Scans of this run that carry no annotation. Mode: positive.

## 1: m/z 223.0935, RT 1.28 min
masses = [84.9608, 98.9585, 116.0353, 177.0071, 178.0857, 179.0255, 187.9620, 193.0827, 198.0198, 198.9867, 199.9380, 200.9704, 205.0144, 206.1166, 207.1406, 223.0910];
heights = [10, 9, 9, 5, 5, 16, 7, 11, 9, 7, 9, 7, 11, 7, 9, 100];

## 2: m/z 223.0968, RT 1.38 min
masses = [89.0615, 132.0318, 148.1166, 165.0027, 177.1283, 206.0461, 207.1371, 216.9696, 223.0931];
heights = [7, 8, 7, 10, 8, 6, 6, 7, 100];

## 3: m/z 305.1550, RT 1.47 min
masses = [137.0656, 179.0686, 181.0181, 243.0146, 246.0574, 266.0509, 275.2561, 284.0565, 288.1295, 302.2919, 303.1328, 305.1580];
heights = [14, 7, 5, 6, 9, 7, 9, 6, 8, 6, 10, 100];

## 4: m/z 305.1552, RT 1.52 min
masses = [123.0432, 137.0604, 149.0963, 167.0884, 215.1221, 234.9076, 235.0210, 252.1357, 253.0695, 305.1527];
heights = [7, 14, 7, 7, 9, 7, 10, 6, 8, 100];

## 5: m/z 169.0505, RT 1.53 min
masses = [108.0358, 109.0263, 124.0166, 127.0726, 141.0560, 141.0706, 144.9591, 155.0281, 169.0484];
heights = [5, 8, 6, 4, 12, 11, 6, 8, 100];

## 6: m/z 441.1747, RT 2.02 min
masses = [133.1012, 155.0390, 157.0523, 190.0623, 199.0674, 203.0516, 204.0762, 233.9928, 237.0317, 262.9841, 263.0566, 269.0851, 270.0637, 279.1228, 288.9790, 299.1086, 361.1082, 368.0611, 388.8761, 391.0371, 418.0858, 439.1979];
heights = [55, 55, 73, 61, 61, 43, 52, 55, 50, 82, 66, 59, 59, 61, 48, 43, 48, 50, 66, 100, 48, 50];

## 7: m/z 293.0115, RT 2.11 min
masses = [81.0340, 84.9514, 87.9940, 105.0647, 123.0483, 138.0594, 141.0022, 195.0423, 195.0841, 197.0807, 207.0670, 210.0686, 217.0056, 219.1666, 222.0064, 224.0163, 231.0269, 245.0264, 268.9872, 282.0775, 291.1353, 291.2214];
heights = [50, 42, 73, 48, 96, 69, 44, 48, 42, 42, 48, 42, 38, 40, 52, 62, 54, 100, 38, 46, 46, 56];

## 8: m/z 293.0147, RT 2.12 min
masses = [111.0427, 127.0371, 139.0445, 161.0161, 164.1129, 179.0701, 181.1000, 187.0775, 195.0144, 196.0498, 200.0642, 249.0728, 251.0832, 254.9167, 256.9747, 257.1366, 258.0775, 263.0523, 266.9613, 277.0866, 291.0810, 293.0107];
heights = [7, 5, 13, 7, 8, 6, 6, 5, 6, 5, 5, 8, 5, 5, 7, 5, 7, 5, 6, 4, 13, 100];

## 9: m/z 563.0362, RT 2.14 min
masses = [181.0822, 271.0345, 293.0138, 294.0170, 295.0121, 311.0226, 363.0081, 423.5168];
heights = [4, 11, 100, 11, 16, 5, 7, 4];

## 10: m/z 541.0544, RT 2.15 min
masses = [156.0115, 269.1350, 271.0318, 272.0374, 281.1319];
heights = [15, 4, 100, 13, 6];

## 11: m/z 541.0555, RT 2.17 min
masses = [156.0104, 157.0127, 219.0206, 271.0312, 272.0367, 273.0342, 281.1346, 293.0993, 478.1436];
heights = [55, 6, 5, 100, 17, 6, 5, 4, 4];

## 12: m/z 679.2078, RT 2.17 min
masses = [267.1211, 271.0226, 295.1537, 297.1310, 301.1550, 319.9840, 326.1515, 345.0035, 348.0890, 373.4558, 390.9634, 406.6729, 409.1825, 409.2209, 409.3382, 410.1466, 410.1885, 411.1879, 457.0533, 488.5531, 612.0853, 623.5807];
heights = [8, 10, 8, 11, 6, 6, 8, 8, 10, 7, 7, 6, 100, 16, 6, 8, 31, 8, 6, 7, 6, 7];

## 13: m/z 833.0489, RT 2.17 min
masses = [293.0127, 294.0182, 295.0073, 334.0053, 403.0956, 431.2657, 515.0308, 516.5594, 563.0405, 564.0430, 580.6898];
heights = [100, 14, 7, 5, 4, 4, 4, 4, 21, 5, 5];

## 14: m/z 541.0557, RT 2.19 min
masses = [156.0113, 157.0152, 158.0059, 255.0598, 267.1292, 269.1383, 271.0297, 271.9958, 272.0287, 273.0250, 274.0304, 283.1523, 288.2665, 289.0220, 303.1036, 344.9960, 346.0912, 347.0153, 363.0101, 381.0361, 459.1549, 539.1997];
heights = [51, 8, 4, 4, 7, 12, 100, 4, 9, 8, 9, 7, 6, 6, 5, 6, 4, 5, 12, 5, 4, 4];

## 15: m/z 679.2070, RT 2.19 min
masses = [271.0378, 279.1498, 346.8905, 388.0880, 409.1831, 410.1835, 411.1964, 499.8137, 523.5640, 543.0472, 544.1254];
heights = [5, 4, 4, 4, 100, 12, 10, 5, 5, 4, 4];

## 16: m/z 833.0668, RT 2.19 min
masses = [156.0099, 195.0692, 211.0959, 223.1787, 271.0273, 293.0136, 293.0540, 294.0056, 295.0075, 311.0243, 409.1777, 435.3936, 519.4681, 563.0403, 565.1138, 607.5027, 660.9979, 667.0392, 695.2263, 696.6901, 759.8488, 829.0242];
heights = [5, 8, 5, 6, 11, 100, 8, 13, 25, 7, 8, 7, 6, 19, 9, 9, 8, 6, 6, 8, 7, 6];

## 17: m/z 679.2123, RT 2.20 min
masses = [183.1031, 231.0499, 271.0348, 280.0780, 293.1071, 295.0245, 315.0528, 363.0086, 405.9220, 409.1307, 409.1842, 410.1823, 411.1915, 472.9958, 485.1095, 524.0793, 541.1825, 545.1359, 549.0116, 549.0786, 563.1804, 647.3896];
heights = [6, 6, 13, 9, 9, 6, 7, 7, 7, 9, 100, 16, 15, 8, 6, 6, 8, 7, 6, 8, 6, 7];

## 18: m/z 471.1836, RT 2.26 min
masses = [126.9918, 137.0587, 213.9803, 221.9610, 224.0934, 232.0723, 234.0876, 268.1178, 278.0479, 306.0837, 340.0844, 342.0841, 355.1038, 366.9327, 367.0640, 373.1582, 396.1336, 405.0101, 442.2952, 455.1826, 469.1613, 471.1859];
heights = [7, 7, 6, 11, 6, 8, 18, 8, 7, 9, 10, 8, 6, 10, 7, 8, 7, 8, 9, 9, 16, 100];

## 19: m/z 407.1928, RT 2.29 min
masses = [167.0143, 175.0421, 185.0557, 197.1051, 223.0023, 223.9296, 249.1160, 261.0719, 271.0084, 278.1573, 283.0623, 296.9758, 298.0914, 305.1463, 329.0419, 333.0132, 339.2204, 349.1814, 356.2153, 360.2506, 405.1793, 407.1891];
heights = [4, 7, 5, 5, 6, 5, 4, 4, 6, 6, 5, 5, 5, 4, 6, 4, 4, 10, 5, 7, 5, 100];

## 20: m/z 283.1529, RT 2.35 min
masses = [95.0884, 116.0299, 119.0859, 123.0860, 134.9989, 158.0082, 165.0160, 177.0105, 189.0819, 197.0023, 209.1160, 226.0204, 227.0732, 229.9875, 247.1421, 251.0870, 252.0854, 254.9460, 259.0991, 264.1607, 268.0786, 281.1312];
heights = [28, 44, 44, 40, 44, 33, 29, 39, 29, 26, 22, 58, 61, 33, 58, 100, 56, 22, 57, 32, 31, 54];

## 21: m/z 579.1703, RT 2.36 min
masses = [175.0368, 181.0507, 250.9920, 277.0986, 307.1088, 309.0370, 342.0685, 366.9572, 374.9507, 403.0872, 410.1377, 419.4688, 421.1323, 449.6526, 477.9662, 501.1615, 502.1670, 504.5558, 527.5383, 565.6548, 576.1468, 579.1641];
heights = [15, 13, 9, 8, 12, 8, 12, 10, 9, 11, 8, 13, 11, 9, 9, 14, 9, 10, 10, 8, 8, 100];

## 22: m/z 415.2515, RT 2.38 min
masses = [89.0610, 98.9781, 123.1143, 131.0690, 133.0859, 147.0620, 177.1133, 178.1134, 193.0621, 202.1105, 207.0424, 216.1220, 258.1712, 284.0859, 293.1947, 315.1130, 316.1055, 339.0440, 357.1227, 371.2032, 413.2162, 415.2556];
heights = [21, 11, 10, 23, 42, 8, 32, 9, 9, 8, 9, 18, 8, 9, 8, 9, 8, 9, 9, 13, 8, 100];

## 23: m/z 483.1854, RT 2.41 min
masses = [110.0696, 137.0591, 194.0753, 207.0642, 218.0420, 250.0666, 261.0655, 275.1152, 279.1228, 283.0973, 285.1059, 299.0354, 308.1119, 310.0648, 336.9047, 350.0767, 352.1467, 403.0734, 455.1107, 476.0317, 481.2146, 483.1858];
heights = [6, 10, 5, 5, 5, 8, 5, 7, 5, 5, 5, 5, 8, 5, 6, 5, 6, 5, 5, 5, 10, 100];

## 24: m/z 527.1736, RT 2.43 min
masses = [167.0657, 205.0397, 223.0567, 249.0618, 260.0758, 278.1059, 278.9966, 286.9916, 317.0877, 325.1139, 355.6515, 403.9969, 419.1374, 424.9390, 432.0877, 440.1368, 458.0108, 488.8524, 503.1509, 508.1825, 525.2725, 527.1777];
heights = [10, 8, 8, 9, 11, 14, 11, 8, 15, 8, 9, 9, 11, 9, 10, 9, 9, 10, 12, 8, 10, 100];

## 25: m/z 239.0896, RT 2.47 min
masses = [81.0679, 101.0575, 121.0997, 141.0895, 143.0373, 165.0696, 165.0919, 176.9790, 189.9724, 197.0445, 207.0502, 220.0976, 222.0973, 223.0910, 239.0904];
heights = [3, 4, 5, 4, 4, 5, 7, 4, 4, 3, 4, 4, 4, 3, 100];

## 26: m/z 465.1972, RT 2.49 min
masses = [121.0604, 131.9545, 179.0692, 181.0806, 191.0232, 223.0210, 227.0762, 237.0941, 239.0874, 257.0425, 265.1068, 286.0262, 291.0648, 305.0174, 311.9428, 325.0970, 338.0313, 357.1318, 366.1346, 373.0811, 407.1884, 465.1967];
heights = [8, 6, 5, 6, 6, 5, 7, 5, 5, 6, 8, 5, 7, 9, 11, 5, 6, 5, 7, 5, 20, 100];

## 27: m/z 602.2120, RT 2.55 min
masses = [133.0481, 167.0734, 180.0635, 206.0971, 249.1111, 249.1577, 250.1116, 251.1331, 267.1238, 279.0467, 290.0895, 321.1235, 343.0604, 385.1798, 409.1652, 415.1324, 443.1608, 482.2565, 486.0537, 495.1454, 499.1759, 602.2131];
heights = [5, 5, 7, 6, 100, 6, 11, 9, 15, 6, 4, 4, 5, 4, 6, 6, 8, 6, 6, 9, 5, 62];

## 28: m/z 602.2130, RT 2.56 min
masses = [155.0613, 162.0734, 169.0754, 174.0371, 217.0834, 241.0767, 246.2169, 249.1114, 250.1144, 251.1294, 267.1203, 320.1121, 357.1591, 413.0872, 433.1162, 470.5589, 501.1656, 504.1710, 521.1956, 590.1899, 600.3187, 602.2122];
heights = [17, 16, 14, 19, 21, 16, 16, 82, 47, 31, 68, 16, 17, 21, 21, 16, 19, 18, 17, 17, 15, 100];

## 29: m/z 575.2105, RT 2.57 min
masses = [167.0396, 181.0680, 199.0604, 219.0838, 232.0659, 234.1268, 235.0589, 249.0439, 269.0453, 291.1141, 315.0367, 321.0704, 353.6546, 371.1312, 419.1529, 451.0555, 475.4110, 507.7470, 565.4992, 569.0718, 572.6854, 575.2133];
heights = [4, 6, 4, 5, 4, 4, 4, 4, 5, 4, 5, 6, 5, 5, 5, 5, 4, 4, 7, 4, 5, 100];

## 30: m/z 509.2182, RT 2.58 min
masses = [165.0921, 207.0575, 226.1177, 237.0881, 251.1740, 267.1614, 268.1732, 275.0905, 276.0882, 299.1312, 300.1511, 307.1518, 331.1516, 345.1354, 379.1411, 380.1482, 390.1778, 405.1703, 429.1614, 431.8129, 451.2050, 509.2188];
heights = [12, 10, 9, 8, 7, 28, 11, 8, 8, 8, 8, 7, 7, 8, 8, 9, 7, 9, 10, 7, 15, 100];

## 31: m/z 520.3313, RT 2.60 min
masses = [89.0647, 117.0884, 177.1074, 219.1020, 220.1087, 221.1231, 224.9836, 240.0868, 278.9722, 283.1794, 310.1166, 312.1194, 329.0943, 347.1097, 378.1555, 450.1032, 457.2357, 463.0737, 503.3069, 504.3401, 517.2100, 520.3361];
heights = [21, 22, 21, 84, 32, 20, 41, 20, 22, 19, 20, 29, 21, 22, 21, 25, 23, 19, 100, 27, 21, 92];

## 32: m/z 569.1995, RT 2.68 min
masses = [136.0676, 145.0441, 175.9915, 191.1080, 199.0571, 199.1440, 257.0657, 262.8505, 280.9730, 307.1352, 309.0281, 311.1388, 346.0410, 369.1111, 375.1292, 418.0424, 451.0807, 488.0692, 502.5367, 507.1016, 542.2009, 545.1552];
heights = [62, 55, 52, 72, 78, 65, 100, 62, 55, 55, 78, 55, 60, 80, 62, 68, 80, 78, 60, 70, 72, 68];

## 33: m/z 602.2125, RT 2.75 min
masses = [167.0710, 181.0495, 189.0509, 210.0008, 227.0979, 249.1082, 250.1178, 267.1267, 319.0985, 344.1267, 354.1785, 400.1362, 442.1568, 442.1998, 443.1674, 491.0495, 494.1425, 522.1931, 561.3027, 573.7117, 574.6353, 599.2624];
heights = [29, 66, 35, 35, 31, 100, 43, 78, 29, 31, 38, 38, 47, 31, 53, 35, 31, 30, 38, 34, 33, 35];

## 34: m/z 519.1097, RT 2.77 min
masses = [89.0626, 151.9902, 153.0551, 187.0804, 197.0109, 221.0415, 227.0711, 249.0776, 266.0065, 267.1714, 282.9151, 293.2205, 297.1482, 302.1127, 310.0576, 325.1176, 341.0671, 376.9456, 439.2430, 501.0996, 516.1957, 519.1156];
heights = [9, 10, 9, 8, 7, 12, 7, 8, 10, 8, 8, 8, 7, 8, 10, 8, 10, 8, 11, 15, 11, 100];

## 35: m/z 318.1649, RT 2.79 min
masses = [137.0588, 155.0950, 157.9969, 163.1078, 193.1636, 198.1183, 238.0694, 248.9874, 250.0562, 252.0815, 253.1284, 271.0368, 277.0949, 281.0323, 283.0876, 283.1160, 283.1797, 285.0262, 293.0912, 296.0851, 318.1626];
heights = [6, 5, 6, 7, 7, 5, 8, 7, 6, 7, 6, 5, 7, 7, 7, 6, 6, 7, 6, 8, 100];

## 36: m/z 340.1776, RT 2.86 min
masses = [95.0895, 99.9913, 111.0754, 131.0035, 162.0499, 167.1063, 203.0636, 225.1396, 228.9835, 239.0429, 252.0724, 261.1127, 269.1335, 278.0852, 299.0648, 299.1074, 316.1593, 319.1433, 321.0817, 327.0391, 338.1762, 340.1760];
heights = [6, 7, 8, 7, 7, 6, 7, 9, 6, 9, 7, 6, 7, 9, 8, 7, 9, 8, 6, 8, 11, 100];

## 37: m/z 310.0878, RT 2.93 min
masses = [85.0313, 98.9788, 141.0336, 166.0938, 167.0676, 181.0442, 181.0849, 182.9931, 193.0449, 193.0885, 205.0845, 207.0506, 217.0163, 227.0658, 232.0179, 245.0655, 263.0783, 284.0585, 308.0936, 308.1420, 308.1709, 310.0872];
heights = [39, 34, 29, 29, 51, 41, 34, 29, 33, 26, 28, 28, 50, 28, 29, 71, 37, 49, 26, 38, 36, 100];

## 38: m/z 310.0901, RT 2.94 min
masses = [87.0456, 97.0242, 99.0450, 143.0072, 145.0647, 151.0739, 154.0782, 167.0640, 180.0047, 181.9950, 204.0828, 206.1215, 213.0415, 223.0046, 223.0608, 233.0780, 235.1705, 237.0633, 257.2073, 262.0718, 275.2192, 308.1495];
heights = [55, 42, 47, 62, 62, 42, 53, 53, 42, 47, 42, 42, 42, 49, 100, 43, 42, 53, 74, 45, 47, 72];

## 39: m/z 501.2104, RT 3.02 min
masses = [129.1032, 157.0963, 164.0409, 172.1051, 191.0545, 203.0979, 227.0339, 233.0894, 239.0789, 249.0374, 251.0573, 257.0734, 257.1198, 321.1583, 340.1157, 359.9377, 383.1289, 423.1763, 430.9126, 442.2168, 467.1897, 501.2103];
heights = [6, 8, 7, 7, 7, 8, 6, 8, 7, 7, 8, 8, 6, 8, 7, 9, 6, 8, 7, 6, 7, 100];

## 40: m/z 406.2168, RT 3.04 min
masses = [89.0588, 107.0569, 166.0914, 181.0591, 182.9946, 205.0689, 243.0811, 255.0914, 285.0954, 301.0556, 313.9947, 314.1205, 319.1011, 325.1078, 332.0464, 341.1851, 352.1711, 365.0504, 371.1047, 403.2061, 403.7089, 406.2191];
heights = [6, 4, 5, 5, 4, 4, 5, 5, 4, 5, 6, 4, 4, 4, 5, 4, 4, 4, 4, 5, 4, 100];

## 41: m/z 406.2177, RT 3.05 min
masses = [89.0587, 165.0779, 171.1058, 182.0329, 225.0453, 233.1367, 251.0638, 258.0794, 270.0834, 279.1081, 291.0428, 301.0888, 311.1148, 327.0936, 344.1372, 366.0508, 375.1375, 383.1363, 403.7068, 404.1260, 404.2084, 406.2167];
heights = [5, 4, 5, 6, 7, 6, 5, 8, 7, 5, 6, 6, 5, 4, 5, 5, 9, 4, 18, 6, 5, 100];

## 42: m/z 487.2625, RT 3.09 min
masses = [187.0634, 191.1332, 237.9985, 269.0362, 300.0918, 323.0836, 329.1659, 336.1891, 342.0405, 353.2304, 355.0227, 367.1834, 374.0464, 400.9991, 409.1874, 421.0757, 484.2592, 484.7528, 484.8281, 485.1963, 485.2343, 487.2611];
heights = [6, 6, 7, 7, 7, 8, 8, 8, 7, 7, 6, 6, 8, 6, 6, 6, 26, 8, 7, 9, 11, 100];

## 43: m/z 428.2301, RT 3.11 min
masses = [85.0290, 105.0734, 125.0210, 149.0125, 155.0990, 166.0889, 173.1344, 191.0058, 204.9134, 208.1089, 221.1401, 273.9870, 291.0336, 335.0780, 343.1615, 388.0934, 403.1356, 417.7462, 419.1046, 425.7289, 426.7068, 428.2313];
heights = [3, 4, 4, 3, 4, 5, 4, 4, 4, 4, 4, 4, 4, 4, 5, 3, 5, 4, 3, 4, 4, 100];

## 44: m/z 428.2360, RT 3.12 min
masses = [145.0804, 181.1003, 194.1062, 210.0648, 210.1007, 227.0909, 261.0696, 275.2138, 283.2930, 293.0087, 305.9296, 309.1024, 346.0139, 366.0582, 366.1627, 388.8616, 401.0049, 406.9784, 417.2471, 417.7343, 423.1087, 428.2335];
heights = [9, 9, 10, 8, 7, 8, 7, 10, 10, 9, 11, 8, 7, 14, 8, 9, 12, 9, 13, 7, 8, 100];

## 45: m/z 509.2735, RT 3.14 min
masses = [109.0697, 124.0815, 165.0878, 177.1126, 181.0504, 182.0501, 182.0632, 247.0871, 247.1322, 275.9691, 340.0790, 343.1140, 374.0942, 429.1424, 463.7091, 467.1645, 481.1863, 506.2636, 506.7699, 507.2308, 507.2846, 509.2737];
heights = [5, 6, 7, 9, 20, 12, 10, 9, 7, 5, 6, 7, 5, 7, 7, 6, 6, 20, 8, 6, 11, 100];

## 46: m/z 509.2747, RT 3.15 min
masses = [85.0296, 89.0603, 150.0732, 161.0599, 164.9195, 181.0482, 271.0548, 288.0238, 305.1126, 307.0391, 334.0413, 343.1461, 391.0622, 403.2829, 427.1064, 435.0746, 481.2631, 500.4758, 506.2662, 506.7708, 507.2784, 509.2723];
heights = [8, 27, 12, 9, 7, 13, 10, 9, 8, 9, 8, 9, 7, 9, 7, 8, 8, 11, 11, 10, 17, 100];

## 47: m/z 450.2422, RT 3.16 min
masses = [75.0449, 97.0594, 185.0881, 206.0418, 254.0416, 266.9756, 291.0126, 302.1782, 331.1717, 332.2737, 339.1388, 354.1170, 379.1215, 391.2066, 393.2351, 431.2171, 433.2716, 439.2547, 440.2534, 447.2553, 447.7445, 450.2425];
heights = [7, 7, 6, 7, 9, 6, 6, 6, 6, 9, 9, 9, 7, 11, 6, 6, 14, 6, 8, 6, 6, 100];

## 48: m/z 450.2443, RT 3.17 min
masses = [89.0580, 95.0842, 144.0751, 175.0440, 217.1018, 219.0992, 223.0111, 236.2218, 259.0862, 264.9643, 284.0511, 307.1501, 309.1528, 326.1852, 347.0106, 357.3531, 403.2148, 414.3008, 430.0114, 433.3309, 447.7231, 450.2428];
heights = [5, 8, 6, 6, 11, 7, 5, 12, 10, 7, 7, 5, 6, 6, 5, 6, 7, 6, 5, 6, 6, 100];

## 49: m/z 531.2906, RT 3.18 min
masses = [97.0676, 139.0466, 165.0552, 167.0696, 177.1198, 190.0536, 229.0443, 234.0856, 251.1554, 267.1289, 268.1530, 301.9696, 365.1079, 378.9714, 379.1751, 380.1082, 391.0594, 402.0448, 443.0960, 528.2742, 528.7746, 531.2864];
heights = [4, 4, 4, 6, 4, 4, 4, 5, 4, 5, 5, 4, 6, 4, 5, 5, 5, 4, 4, 19, 16, 100];

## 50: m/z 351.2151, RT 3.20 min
masses = [147.0795, 173.0513, 181.0485, 191.0587, 205.0365, 209.0743, 217.0792, 217.1319, 235.1054, 250.0786, 254.9262, 263.1241, 267.0481, 274.0937, 285.2105, 307.1440, 310.6654, 318.1509, 332.1004, 333.2314, 349.1796, 351.2131];
heights = [8, 13, 8, 12, 7, 22, 9, 9, 10, 10, 7, 10, 7, 8, 8, 12, 7, 8, 8, 7, 8, 100];

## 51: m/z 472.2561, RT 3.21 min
masses = [75.0564, 89.0599, 123.1141, 156.8983, 166.0922, 188.1069, 285.1020, 293.1563, 299.0785, 300.1227, 319.0715, 377.1566, 400.0192, 417.2377, 422.5109, 433.1363, 452.0112, 460.1069, 469.2188, 469.3304, 469.7449, 472.2561];
heights = [7, 7, 9, 7, 9, 7, 7, 7, 6, 8, 7, 8, 7, 9, 7, 8, 8, 7, 11, 7, 16, 100];

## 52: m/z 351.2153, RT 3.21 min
masses = [155.1056, 167.0679, 169.0867, 173.0361, 173.0561, 193.1256, 202.0180, 214.0728, 221.0953, 232.1027, 235.0970, 239.0947, 241.1066, 258.0715, 268.0280, 281.1741, 293.1198, 307.1421, 332.2178, 349.1539, 349.1888, 351.2111];
heights = [5, 5, 5, 6, 8, 5, 6, 6, 5, 9, 14, 7, 11, 7, 7, 7, 6, 11, 7, 11, 10, 100];

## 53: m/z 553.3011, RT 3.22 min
masses = [89.0619, 116.9944, 131.0697, 177.0951, 233.0830, 323.1120, 349.1808, 357.1997, 361.1870, 381.1481, 424.1085, 494.1233, 509.5284, 512.2005, 512.9677, 542.3133, 542.8235, 550.2904, 550.7971, 551.2017, 551.2850, 553.3021];
heights = [3, 3, 3, 4, 3, 3, 4, 3, 3, 3, 3, 4, 3, 4, 3, 11, 3, 20, 13, 6, 13, 100];

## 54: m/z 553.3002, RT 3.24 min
masses = [89.0639, 129.0677, 133.0891, 191.1418, 208.1087, 210.0237, 347.4001, 355.6575, 400.9497, 459.4906, 475.2569, 511.9743, 521.5095, 522.0648, 542.3176, 542.8126, 550.2907, 550.7916, 550.8484, 551.3089, 551.7872, 553.3031];
heights = [11, 5, 8, 6, 5, 5, 5, 5, 6, 6, 5, 5, 6, 5, 16, 7, 14, 30, 8, 19, 6, 100];

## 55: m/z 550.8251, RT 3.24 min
masses = [113.0690, 145.0784, 163.0350, 170.0989, 185.0121, 198.1284, 233.0695, 253.0382, 261.1346, 266.0929, 273.0480, 277.0968, 304.0672, 307.1201, 315.1212, 335.2274, 353.9499, 425.0345, 425.1142, 439.0638, 531.3099, 542.8181];
heights = [72, 74, 74, 72, 72, 82, 100, 74, 62, 64, 79, 82, 87, 74, 64, 85, 82, 69, 72, 62, 72, 87];

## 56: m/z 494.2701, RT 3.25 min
masses = [89.0592, 145.0477, 210.1125, 232.1264, 236.9694, 245.0570, 254.1369, 265.1096, 309.0850, 331.2105, 333.1539, 355.0239, 358.0215, 373.1705, 384.1446, 394.2329, 399.0254, 410.0224, 486.2007, 491.2653, 491.7538, 494.2678];
heights = [10, 5, 6, 5, 5, 5, 6, 6, 5, 5, 6, 5, 5, 5, 8, 5, 5, 5, 9, 21, 12, 100];

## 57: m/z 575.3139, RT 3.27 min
masses = [121.0664, 133.0847, 301.0525, 318.0317, 321.9655, 334.0898, 334.1341, 393.9892, 411.1625, 447.1080, 481.2558, 517.0671, 543.8174, 550.4395, 553.6047, 564.3219, 568.0167, 571.8128, 572.3066, 572.8066, 573.3078, 575.3141];
heights = [2, 6, 2, 3, 3, 3, 2, 2, 2, 2, 3, 2, 2, 3, 2, 3, 2, 2, 13, 10, 2, 100];

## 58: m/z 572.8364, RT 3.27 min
masses = [102.0769, 230.0688, 237.0750, 254.1414, 283.0925, 311.0065, 319.0838, 337.1592, 357.7126, 360.9192, 383.6886, 402.1162, 403.1784, 407.4669, 434.7511, 464.9723, 467.2706, 517.1708, 525.0801, 525.2817, 564.3318, 564.8218];
heights = [48, 52, 52, 48, 43, 66, 46, 63, 61, 43, 45, 52, 43, 46, 45, 59, 45, 45, 59, 63, 79, 100];

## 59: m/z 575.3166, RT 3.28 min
masses = [86.0544, 89.0605, 133.0816, 161.0158, 192.1183, 209.1148, 297.1379, 349.1814, 441.0881, 477.5587, 497.5712, 513.0309, 531.8177, 548.3131, 553.0087, 564.3187, 564.8190, 572.3052, 572.8017, 572.8387, 573.3279, 575.3145];
heights = [3, 9, 6, 3, 3, 3, 4, 4, 4, 3, 4, 3, 3, 3, 3, 8, 6, 17, 5, 6, 10, 100];

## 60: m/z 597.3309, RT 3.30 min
masses = [81.0698, 133.0911, 166.0876, 184.0734, 323.0017, 393.2272, 394.9738, 429.1180, 554.6136, 555.0969, 570.3072, 580.0355, 586.3449, 586.8404, 587.3388, 594.3124, 594.3505, 594.8204, 595.2779, 595.3328, 595.3943, 597.3287];
heights = [3, 3, 2, 3, 3, 2, 3, 3, 2, 3, 4, 3, 5, 6, 3, 6, 5, 10, 4, 8, 3, 100];
